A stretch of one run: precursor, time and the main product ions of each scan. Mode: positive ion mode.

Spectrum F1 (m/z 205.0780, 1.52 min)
91.0225	22
103.0233	31
114.0143	14
117.0284	8
118.0364	13
120.0532	100
131.0223	9
132.0545	21
143.0485	8
150.9453	10

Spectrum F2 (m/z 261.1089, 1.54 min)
70.0296	12
91.0222	8
107.0196	100
113.0423	15
119.0214	11
120.0534	10
136.0499	53
154.0498	34
155.0575	23
170.0445	9

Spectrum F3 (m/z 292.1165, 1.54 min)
110.0418	10
118.0368	10
129.0757	9
130.0378	11
132.0537	8
144.0547	18
146.0352	59
159.0679	22
170.0372	11
188.0501	100

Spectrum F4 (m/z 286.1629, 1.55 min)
70.0298	100
86.0634	18
110.0426	51
129.0748	25
130.9745	31
136.0501	23
148.9883	26
183.1281	35
196.0412	23
261.1093	29

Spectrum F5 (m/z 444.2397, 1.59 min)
70.0297	47
127.0597	18
129.0750	28
130.0229	16
147.0513	61
155.0582	30
173.1062	35
183.1282	64
244.1128	100
286.1629	20

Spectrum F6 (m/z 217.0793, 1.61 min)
98.9446	28
116.9569	6
120.0516	3
130.0396	4
132.9330	5
143.0486	11
144.0558	100
145.0563	5
150.9452	3
155.0385	3

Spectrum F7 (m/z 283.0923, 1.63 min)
70.0296	11
98.9448	19
110.0422	33
120.0527	12
130.9754	100
136.0495	12
148.9881	72
166.9995	25
191.0022	32
209.0133	25

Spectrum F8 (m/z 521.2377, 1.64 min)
70.0300	3
107.0198	4
120.0536	2
136.0502	15
137.0530	2
147.0189	2
155.0580	7
233.1117	5
261.1087	100
262.1118	19

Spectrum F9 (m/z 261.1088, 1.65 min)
70.0300	12
91.0225	13
98.0294	16
107.0199	100
113.0421	16
119.0213	16
136.0499	92
154.0499	42
155.0575	23
170.0464	12

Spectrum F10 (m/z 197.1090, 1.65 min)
70.0299	36
72.0459	13
98.0289	11
100.0450	12
107.0193	9
124.0846	42
153.0424	16
154.0496	100
169.1109	23
197.1085	33

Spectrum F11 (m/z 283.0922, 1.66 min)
70.0299	16
110.0421	24
112.9629	15
115.0583	16
129.0771	14
130.9756	100
148.9883	63
166.9997	33
191.0027	27
209.0161	26

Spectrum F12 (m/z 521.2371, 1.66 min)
70.0299	3
107.0196	4
136.0500	18
137.0533	2
147.0192	2
155.0580	7
233.1119	5
261.1088	100
262.1118	21
263.1148	2

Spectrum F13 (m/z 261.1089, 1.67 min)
70.0298	12
91.0223	11
98.0294	17
107.0198	100
113.0426	18
119.0212	17
136.0499	87
154.0499	47
155.0574	25
261.1083	8

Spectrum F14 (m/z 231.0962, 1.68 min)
118.0374	6
130.0385	22
143.0479	51
144.0542	12
146.0356	11
154.0417	15
156.0574	12
157.0647	11
158.0731	100
168.0583	38

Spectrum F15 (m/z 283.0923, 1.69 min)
84.0495	15
86.0641	20
110.0417	17
115.0569	27
130.9753	100
143.0919	19
148.9878	73
166.9998	30
191.0025	46
209.0149	19

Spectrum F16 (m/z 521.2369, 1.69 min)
70.0299	3
107.0194	4
136.0499	17
137.0530	1
147.0201	2
155.0583	7
233.1125	5
261.1088	100
262.1120	19
263.1158	1

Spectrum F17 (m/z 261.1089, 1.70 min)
70.0301	12
91.0226	12
98.0293	18
107.0196	100
113.0421	16
119.0213	16
136.0499	80
154.0499	42
155.0574	22
261.1087	8

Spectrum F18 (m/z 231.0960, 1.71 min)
130.0388	21
143.0481	53
144.0545	11
146.0355	11
154.0414	14
156.0571	15
157.0651	13
158.0731	100
159.0761	7
168.0583	35

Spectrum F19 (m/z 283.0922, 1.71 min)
70.0295	16
86.0621	17
110.0426	28
115.0583	25
130.9752	100
148.9884	76
167.0003	31
191.0022	60
197.1071	14
209.0146	28

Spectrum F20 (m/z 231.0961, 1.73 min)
118.0371	7
130.0386	20
143.0479	54
144.0547	12
146.0353	11
154.0413	13
156.0572	12
157.0648	11
158.0731	100
168.0584	35

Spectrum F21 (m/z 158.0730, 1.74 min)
98.9445	4
115.0258	19
116.0329	5
117.0292	13
130.0385	13
142.0402	13
143.0477	100
144.0511	8
156.0566	7
158.0726	14

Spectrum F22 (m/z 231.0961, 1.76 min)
118.0372	8
130.0385	20
143.0480	54
144.0546	12
146.0352	10
154.0413	15
156.0575	12
157.0650	11
158.0732	100
168.0583	39

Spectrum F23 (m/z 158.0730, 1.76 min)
92.9881	7
115.0262	19
116.0328	6
117.0293	15
130.0388	9
142.0409	16
143.0477	100
144.0534	6
156.0589	6
158.0723	12

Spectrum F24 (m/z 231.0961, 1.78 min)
118.0370	7
130.0388	21
143.0480	62
144.0546	13
146.0356	9
154.0416	15
156.0574	15
157.0650	13
158.0732	100
168.0585	40

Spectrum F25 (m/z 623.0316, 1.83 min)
331.9435	13
393.9633	28
413.9702	19
415.9657	16
455.9822	23
475.9900	25
477.9856	40
540.0042	100
558.0151	35
623.0311	84

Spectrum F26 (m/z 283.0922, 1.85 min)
86.0635	13
98.9450	22
110.0424	19
130.9752	100
143.0929	12
148.9881	70
167.0012	38
191.0016	44
197.1087	13
209.0146	22

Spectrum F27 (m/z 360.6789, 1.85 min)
70.0294	19
84.0484	19
110.0425	100
116.0426	48
129.0753	72
155.0564	18
176.0962	23
197.1086	22
317.0679	31
335.0822	55

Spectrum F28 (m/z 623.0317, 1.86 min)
331.9443	15
393.9635	26
413.9707	17
415.9667	15
455.9828	19
475.9899	23
477.9847	39
540.0037	100
558.0148	34
623.0318	82

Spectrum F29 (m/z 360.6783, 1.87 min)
84.0472	31
86.0640	22
110.0426	91
116.0417	68
129.0758	100
176.0970	33
197.1089	28
226.1003	31
317.0706	27
335.0819	60

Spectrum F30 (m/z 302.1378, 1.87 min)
70.0298	100
84.0474	22
129.0742	37
130.0384	47
130.0611	26
136.0499	39
146.0347	31
170.0381	34
188.0499	86
244.1485	21

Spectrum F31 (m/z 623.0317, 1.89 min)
331.9435	13
393.9639	25
413.9707	15
415.9663	14
455.9827	22
475.9888	25
477.9853	39
540.0038	100
558.0148	32
623.0308	80

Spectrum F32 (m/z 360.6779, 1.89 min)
70.0306	25
84.0473	31
110.0422	100
116.0423	56
129.0758	89
176.0968	29
197.1091	25
226.1013	24
235.1052	15
335.0820	37

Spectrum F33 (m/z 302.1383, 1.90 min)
70.0295	96
84.0480	52
86.0635	26
120.0529	26
129.0764	27
130.0393	55
136.0502	34
146.0349	28
188.0498	100
189.0540	25

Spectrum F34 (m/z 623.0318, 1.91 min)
331.9441	14
393.9633	25
413.9709	15
415.9659	15
455.9825	22
475.9890	26
477.9847	40
540.0037	100
558.0147	36
623.0314	78

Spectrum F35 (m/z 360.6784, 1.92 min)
70.0301	28
84.0475	20
110.0427	100
116.0421	61
129.0757	87
156.0533	20
176.0965	20
197.1085	40
226.1007	24
244.1119	17

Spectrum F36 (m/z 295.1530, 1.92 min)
84.0480	3
86.0629	4
91.0227	20
98.9450	5
100.0450	3
118.0362	4
119.0212	22
129.0748	5
136.0498	100
137.0542	7

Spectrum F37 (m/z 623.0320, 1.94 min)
331.9436	15
393.9636	26
413.9701	17
415.9662	15
455.9820	24
475.9889	25
477.9849	39
540.0037	100
558.0147	36
623.0308	83

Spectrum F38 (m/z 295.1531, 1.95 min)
84.0480	3
86.0646	2
91.0224	21
98.9454	3
110.0415	2
118.0365	2
119.0209	21
129.0761	3
136.0500	100
137.0535	7

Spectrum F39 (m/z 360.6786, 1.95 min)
70.0304	33
84.0483	22
110.0423	100
116.0433	47
129.0758	90
156.0542	30
166.0381	17
176.0971	36
188.0507	20
197.1098	36

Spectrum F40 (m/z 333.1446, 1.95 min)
101.0405	9
118.0370	6
132.0547	9
144.0562	11
146.0352	46
159.0685	29
187.1230	12
188.0504	100
189.0539	8
205.0781	8

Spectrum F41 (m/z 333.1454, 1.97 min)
101.0409	9
118.0368	6
132.0544	7
144.0557	12
146.0354	52
159.0681	30
187.1236	7
188.0501	100
189.0535	8
205.0776	8

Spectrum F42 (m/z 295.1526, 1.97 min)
84.0480	2
86.0636	3
91.0225	23
98.9441	3
107.0201	3
110.0420	3
119.0215	21
129.0760	3
136.0499	100
137.0535	7

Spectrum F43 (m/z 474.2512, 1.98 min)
70.0298	25
102.0252	24
129.0759	45
155.0577	30
166.0640	26
187.0876	47
201.1038	76
212.0736	44
229.1010	100
294.1312	30

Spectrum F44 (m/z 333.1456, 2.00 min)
101.0403	8
118.0375	7
132.0540	8
144.0556	12
146.0353	50
159.0683	30
170.0376	5
188.0502	100
189.0533	9
205.0775	8

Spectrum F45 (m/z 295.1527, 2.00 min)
84.0477	5
91.0225	27
107.0194	4
110.0439	4
119.0216	25
129.0758	5
136.0498	100
137.0532	9
164.0695	6
231.0962	5

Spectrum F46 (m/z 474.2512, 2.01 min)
72.0454	25
86.0640	26
127.0592	31
129.0756	37
155.0576	32
187.0870	57
201.1036	65
212.0736	52
229.1017	100
294.1326	36

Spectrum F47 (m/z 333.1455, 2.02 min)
101.0407	8
118.0370	9
132.0544	9
144.0558	13
146.0355	54
159.0686	29
170.0381	6
188.0502	100
189.0538	8
205.0784	8

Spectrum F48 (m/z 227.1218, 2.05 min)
86.0272	69
86.0642	26
114.0257	32
114.0625	32
125.0437	92
136.0861	41
170.0466	40
181.0757	37
199.1246	25
227.1214	100

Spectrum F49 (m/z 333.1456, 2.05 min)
101.0408	8
118.0366	6
132.0549	9
144.0557	11
146.0355	48
159.0687	28
187.1227	5
188.0503	100
189.0533	8
205.0787	8

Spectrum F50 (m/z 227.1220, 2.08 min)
86.0275	74
114.0261	41
114.0626	42
125.0440	94
136.0864	44
153.0787	27
170.0468	36
181.0757	47
199.1244	34
227.1217	100

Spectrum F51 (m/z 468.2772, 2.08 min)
70.0299	20
86.0636	21
129.0755	44
130.0601	36
136.0506	18
147.0886	45
155.0577	17
181.0760	100
209.0729	59
468.2767	87

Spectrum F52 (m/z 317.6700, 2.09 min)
70.0302	28
84.0478	32
119.0210	19
129.0763	99
130.0242	25
136.0499	100
147.0524	32
227.0859	35
244.1137	42
256.1490	18

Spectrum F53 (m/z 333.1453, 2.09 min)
101.0406	9
130.0384	7
132.0543	8
144.0561	9
146.0358	52
159.0686	30
187.1230	14
188.0503	100
189.0535	9
205.0786	12

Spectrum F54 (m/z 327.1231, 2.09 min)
70.0299	20
84.0473	13
107.0196	56
110.0418	14
114.0144	14
119.0200	13
129.0752	15
136.0500	100
221.0759	12
229.1390	14

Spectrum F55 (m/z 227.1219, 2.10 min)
86.0276	75
114.0267	36
114.0629	38
125.0440	90
136.0863	36
153.0786	28
170.0464	36
181.0761	46
199.1244	27
227.1217	100

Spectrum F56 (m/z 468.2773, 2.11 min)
86.0636	30
129.0758	45
130.0599	41
147.0882	40
181.0761	100
193.0775	35
197.1081	45
209.0739	58
227.1217	30
468.2764	79

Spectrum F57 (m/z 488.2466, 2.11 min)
70.0295	30
120.0530	49
129.0753	31
143.0933	17
147.0517	28
217.1157	48
244.1139	100
245.1134	48
341.1713	61
342.1743	19

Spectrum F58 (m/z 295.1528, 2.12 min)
84.0487	9
86.0645	7
91.0229	26
110.0428	7
119.0214	25
120.0529	6
129.0759	7
136.0498	100
137.0529	6
231.0963	16

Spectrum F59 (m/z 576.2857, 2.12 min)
86.0641	12
129.0762	14
155.0574	14
171.0542	29
185.1437	17
189.0669	65
217.0642	100
218.0679	17
261.1291	24
316.1378	43

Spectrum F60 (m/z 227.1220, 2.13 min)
86.0275	78
114.0265	39
114.0627	37
125.0437	100
136.0863	46
153.0786	28
170.0464	38
181.0760	44
199.1245	29
227.1216	99

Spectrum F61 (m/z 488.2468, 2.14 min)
70.0297	24
120.0535	42
129.0763	24
147.0522	28
155.0584	17
171.0547	17
217.1153	45
244.1138	100
245.1146	36
341.1723	68

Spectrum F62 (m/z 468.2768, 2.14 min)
129.0755	54
136.0498	59
155.0578	38
181.0764	83
193.0774	100
197.1085	51
209.0740	40
225.1058	33
227.1224	36
468.2765	66

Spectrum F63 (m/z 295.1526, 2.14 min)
84.0124	8
84.0474	12
91.0229	19
110.0425	20
119.0217	24
120.0533	9
129.0747	13
136.0499	100
156.0533	17
231.0956	8

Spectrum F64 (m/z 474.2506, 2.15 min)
70.0294	74
115.0584	54
127.0594	88
129.0755	100
136.0496	56
143.0568	65
155.0580	94
171.0538	69
201.1038	53
229.1006	59

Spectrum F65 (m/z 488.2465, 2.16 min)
70.0299	21
120.0531	49
127.0601	19
129.0759	25
147.0518	26
171.0548	22
217.1153	45
244.1133	100
245.1149	39
341.1712	66

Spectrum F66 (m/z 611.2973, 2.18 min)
127.0607	45
129.0762	35
155.0574	72
171.0549	54
189.0670	100
226.1008	39
268.1148	38
286.1273	95
546.7673	52
611.3035	43

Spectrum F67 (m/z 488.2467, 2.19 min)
70.0300	34
120.0527	53
129.0756	22
147.0521	31
155.0578	16
171.0537	20
217.1156	53
244.1133	100
245.1140	35
341.1718	70

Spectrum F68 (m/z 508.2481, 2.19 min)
86.0639	11
110.0424	100
129.0754	12
155.0575	12
171.0542	11
209.0848	12
227.0969	57
391.2017	33
419.1966	19
508.2478	45

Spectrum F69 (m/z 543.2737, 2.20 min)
70.0298	55
115.0588	50
127.0593	66
129.0755	59
143.0936	58
155.0578	77
189.0668	51
226.1011	100
244.1135	69
373.1631	88

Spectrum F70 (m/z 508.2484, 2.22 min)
86.0643	10
110.0423	100
111.0449	7
209.0848	12
227.0966	47
228.0985	7
391.2012	30
392.2043	9
419.1963	18
508.2478	41

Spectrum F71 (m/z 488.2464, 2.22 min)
70.0297	25
120.0529	43
129.0760	15
147.0521	26
171.0540	16
217.1153	38
244.1134	100
245.1142	32
341.1716	70
342.1737	16

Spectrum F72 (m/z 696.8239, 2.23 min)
127.0595	50
129.0756	37
155.0577	65
189.0671	34
286.1273	35
390.1925	34
546.7675	100
547.2686	68
694.2952	36
696.8232	92

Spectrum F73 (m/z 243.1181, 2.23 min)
70.0297	15
84.0118	100
84.0485	18
86.0639	74
98.9446	24
110.0417	14
120.0535	41
129.0393	9
154.0503	10
197.1089	32

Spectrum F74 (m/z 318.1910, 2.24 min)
72.0456	14
86.0641	5
87.0230	4
110.0422	2
114.0630	16
129.0755	4
132.0761	3
159.0895	100
160.0915	4
187.0878	3

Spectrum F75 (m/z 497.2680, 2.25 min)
70.0298	15
127.0597	39
129.0757	10
133.0352	8
155.0578	60
156.0598	8
171.0548	7
213.0688	18
230.0961	100
231.0993	14

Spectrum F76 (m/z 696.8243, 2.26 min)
127.0601	63
129.0756	49
155.0579	81
171.0544	48
189.0672	53
286.1276	64
546.7678	99
547.2684	100
575.2770	49
696.8210	93

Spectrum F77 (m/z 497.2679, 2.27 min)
70.0298	17
127.0597	41
129.0754	11
133.0345	10
155.0580	62
156.0606	6
171.0547	9
213.0688	18
230.0963	100
231.0992	14

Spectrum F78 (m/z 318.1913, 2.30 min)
72.0458	16
84.0480	6
86.0636	6
87.0230	5
110.0425	4
114.0629	19
120.0534	4
129.0753	6
159.0897	100
160.0927	5

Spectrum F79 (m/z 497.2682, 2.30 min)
70.0300	23
86.0644	8
115.0581	10
127.0598	49
129.0755	18
155.0579	64
171.0540	14
213.0689	16
230.0966	100
231.0997	13

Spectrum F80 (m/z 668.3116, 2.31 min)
70.0299	49
115.0582	46
127.0598	62
129.0753	79
155.0580	92
171.0542	60
183.1285	100
189.0670	78
286.1264	82
668.3127	95

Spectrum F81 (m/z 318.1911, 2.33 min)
70.0299	3
72.0457	14
84.0477	5
86.0642	7
110.0422	3
114.0629	16
120.0530	3
129.0759	5
159.0896	100
160.0925	6

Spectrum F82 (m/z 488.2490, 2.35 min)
104.0232	49
147.0520	87
183.1286	100
201.0865	36
211.1257	37
229.0837	32
244.1134	43
260.1456	34
342.1747	50
357.2041	43

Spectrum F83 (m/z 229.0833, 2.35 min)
70.0298	5
84.0117	3
125.0438	50
130.0397	3
143.0482	7
153.0781	12
158.0730	10
168.0586	4
181.0761	100
182.0794	5

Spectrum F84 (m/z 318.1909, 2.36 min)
70.0300	4
72.0459	13
84.0474	7
86.0634	5
87.0230	4
110.0425	5
114.0628	18
129.0747	5
159.0895	100
160.0921	6

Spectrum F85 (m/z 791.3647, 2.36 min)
129.0758	56
155.0577	31
171.0549	28
299.1581	32
400.2105	29
483.2525	28
614.2980	34
632.3057	58
676.2981	46
791.3640	100

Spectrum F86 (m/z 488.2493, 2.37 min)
70.0300	32
104.0231	48
147.0520	91
183.1285	100
201.0864	35
211.1259	36
244.1137	49
260.1457	37
342.1746	54
357.2040	42

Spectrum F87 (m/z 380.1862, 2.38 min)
70.0297	18
84.0114	13
130.0234	61
147.0517	30
183.1280	14
255.0940	18
272.1216	100
273.1241	13
315.1664	53
375.1725	39

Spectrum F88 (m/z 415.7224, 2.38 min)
70.0298	19
136.0499	20
143.0932	49
175.0970	35
226.1017	20
233.1115	57
286.1385	13
383.1963	31
400.2230	100
401.2253	22

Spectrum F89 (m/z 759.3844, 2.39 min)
127.0591	5
155.0584	8
171.0550	10
189.0668	6
255.0939	6
272.1200	6
570.2691	7
742.3574	10
743.3615	5
759.3843	100

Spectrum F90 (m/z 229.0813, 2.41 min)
115.0259	7
125.0438	11
142.0401	5
153.0786	3
168.0460	4
181.0759	24
182.0649	2
183.0706	100
184.0746	7
229.0797	5

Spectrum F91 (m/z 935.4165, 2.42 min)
203.0839	28
269.1102	27
284.1119	31
287.1225	29
486.2157	100
487.2187	24
649.2833	17
733.3176	55
734.3200	21
935.4158	39

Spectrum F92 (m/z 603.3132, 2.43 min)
70.0300	6
136.0499	10
147.0520	18
169.1113	14
197.1090	18
233.1118	7
244.1135	100
245.1166	14
407.1856	9
603.3126	17

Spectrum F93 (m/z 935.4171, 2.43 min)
203.0836	34
269.1106	32
284.1117	32
287.1227	32
486.2156	100
487.2191	25
649.2834	17
733.3170	50
734.3193	21
935.4157	37

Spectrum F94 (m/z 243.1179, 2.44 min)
70.0302	8
84.0115	100
84.0479	7
86.0638	77
98.9456	11
103.0251	6
120.0532	24
130.0236	6
132.0755	19
197.1088	12

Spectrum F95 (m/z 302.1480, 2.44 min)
70.0299	89
72.0459	40
129.0756	44
130.0236	62
136.0498	100
147.0517	38
169.1114	97
197.1087	87
233.1122	83
244.1132	51

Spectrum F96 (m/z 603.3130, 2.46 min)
70.0299	8
136.0501	10
147.0521	18
169.1114	14
197.1090	20
233.1123	8
244.1134	100
245.1167	14
407.1854	8
603.3129	15

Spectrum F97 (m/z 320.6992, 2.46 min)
70.0298	30
72.0459	37
86.0639	43
127.0596	67
155.0578	100
158.0690	18
169.1117	39
175.0973	81
185.1443	39
257.1464	16

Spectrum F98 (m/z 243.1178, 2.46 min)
84.0116	100
84.0488	15
86.0639	72
120.0538	14
122.9989	10
132.0760	22
166.0450	9
197.1077	11
199.0706	9
227.0667	48

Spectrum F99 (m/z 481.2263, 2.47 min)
70.0299	27
86.0640	43
127.0600	25
129.0756	35
136.0499	93
155.0582	31
171.0547	33
193.0772	100
221.0742	25
261.1294	26

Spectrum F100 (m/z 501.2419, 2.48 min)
70.0299	18
127.0597	11
129.0754	19
130.0234	16
147.0519	51
155.0581	13
171.0539	12
187.0661	18
244.1133	100
245.1160	15

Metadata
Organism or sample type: Staphylococcus sp.
Instrument: impact HD
Preparation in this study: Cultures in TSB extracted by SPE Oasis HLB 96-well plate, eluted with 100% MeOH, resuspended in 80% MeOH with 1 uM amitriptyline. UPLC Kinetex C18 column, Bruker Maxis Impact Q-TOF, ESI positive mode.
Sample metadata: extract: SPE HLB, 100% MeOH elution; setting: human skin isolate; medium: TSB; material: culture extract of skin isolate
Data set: Human Skin Microbiome Isolates
Accession: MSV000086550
